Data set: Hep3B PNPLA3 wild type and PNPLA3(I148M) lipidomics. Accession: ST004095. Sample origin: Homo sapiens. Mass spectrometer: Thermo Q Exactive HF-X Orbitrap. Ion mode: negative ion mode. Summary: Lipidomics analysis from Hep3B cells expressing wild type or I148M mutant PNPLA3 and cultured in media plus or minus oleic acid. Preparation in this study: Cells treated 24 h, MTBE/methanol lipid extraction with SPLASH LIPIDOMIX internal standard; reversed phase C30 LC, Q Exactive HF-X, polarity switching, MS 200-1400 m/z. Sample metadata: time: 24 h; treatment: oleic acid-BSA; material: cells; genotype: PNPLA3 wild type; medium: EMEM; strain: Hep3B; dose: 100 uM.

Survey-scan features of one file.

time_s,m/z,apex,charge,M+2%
720,672.4980,9.2e4,-,-
720,1576.1325,6.1e4,-,-
720,407.1686,5.4e4,-,-
721,481.3322,1.7e5,-,-
721,1536.1054,1.2e5,-,-
721,1653.0915,9.1e4,1,-
721,764.9062,8.9e4,-,-
721,1519.1391,8.4e4,-,-
721,1530.0553,8.4e4,-,-
721,294.1793,7.0e4,-,-
721,229.1444,4.2e4,-,-
722,811.5763,1.2e5,-,-
722,798.5260,8.7e4,-,-
722,1513.1016,8.6e4,-,-
722,207.0882,7.9e4,-,-
722,326.1874,4.2e4,-,-
722,283.1918,4.1e4,-,-
722,762.6006,1.7e5,-,-
722,411.3843,1.2e5,-,-
722,1550.1103,8.8e4,-,-
722,1223.7624,8.3e4,-,-
722,297.1622,6.9e4,-,-
722,509.4938,6.3e4,-,-
722,831.6479,6.0e4,-,-
722,220.8771,4.8e4,-,-
723,1538.1104,1.2e5,1,-
723,499.4354,6.9e4,-,-
723,236.1051,6.9e4,-,-
723,829.5336,6.2e4,-,-
723,1556.0656,5.7e4,-,-
723,219.8783,4.7e4,-,-
724,896.4960,1.5e5,-,-
724,1534.0779,1.1e5,1,-
724,1496.0671,9.1e4,-,-
724,880.5233,7.0e4,-,-
724,295.2277,5.7e4,-,-
725,922.5788,1.9e5,-,-
725,902.5139,1.7e5,1,-
726,736.5504,1.3e5,-,-
726,848.5433,1.1e5,-,-
726,837.5859,1.1e5,-,-
726,742.6322,8.5e4,-,-
726,711.6538,7.6e4,-,-
726,482.3357,6.0e4,-,-
726,468.4506,5.6e4,-,-
726,868.5974,5.1e4,-,-
726,970.5007,5.1e4,-,-
726,312.1718,4.6e4,-,-
727,796.5117,2.5e5,1,-
727,760.5505,1.4e5,-,-
727,481.4625,1.2e5,-,-
727,864.4986,6.0e4,-,-
727,774.6398,4.2e4,-,-
728,826.6368,1.5e5,-,-
728,474.2860,7.3e4,-,-
728,812.5815,6.1e4,-,-
728,782.4961,5.7e4,-,-
728,757.6465,3.7e5,1,13
728,668.5474,3.6e5,1,-
728,696.4881,2.1e5,1,-
728,439.4156,2.0e5,-,-
728,836.5826,1.7e5,-,-
728,586.6294,8.0e4,-,-
728,426.4033,6.4e4,-,-
728,271.2279,5.9e4,-,-
728,584.5448,5.0e4,-,-
728,956.4841,4.5e4,-,-
729,861.5503,3.5e5,1,-
729,583.5678,1.1e5,-,-
729,608.5067,1.0e5,-,-
729,1524.0991,7.3e4,1,-
729,952.5505,7.0e4,-,-
729,1109.9925,6.5e4,-,-
729,655.3617,4.7e4,-,-
730,582.7708,1.6e5,1,-
730,888.4979,1.2e5,-,-
730,1275.7929,1.1e5,1,-
730,846.5275,1.0e5,-,-
730,882.4818,9.5e4,1,-
730,859.5893,9.1e4,-,-
730,650.8033,7.2e4,-,-
730,702.5861,7.2e4,-,-
731,934.6479,2.2e5,1,-
731,582.2615,1.1e5,1,-
731,719.5865,7.7e4,-,-
731,203.0596,7.1e4,-,-
731,304.9139,6.4e4,-,-
731,236.9297,6.3e4,-,-
731,741.5657,6.0e4,-,-
732,876.4994,6.8e4,-,-
732,871.5515,6.2e4,-,-
732,215.1285,4.6e4,-,-
733,735.5196,2.1e5,1,-
733,242.9432,1.8e5,-,-
733,1122.7153,1.6e5,1,39
733,737.6783,8.6e4,1,-
733,788.5897,6.9e4,-,-
733,956.5571,4.8e4,-,-
733,946.5340,4.7e4,-,-
733,285.2071,4.1e4,-,-
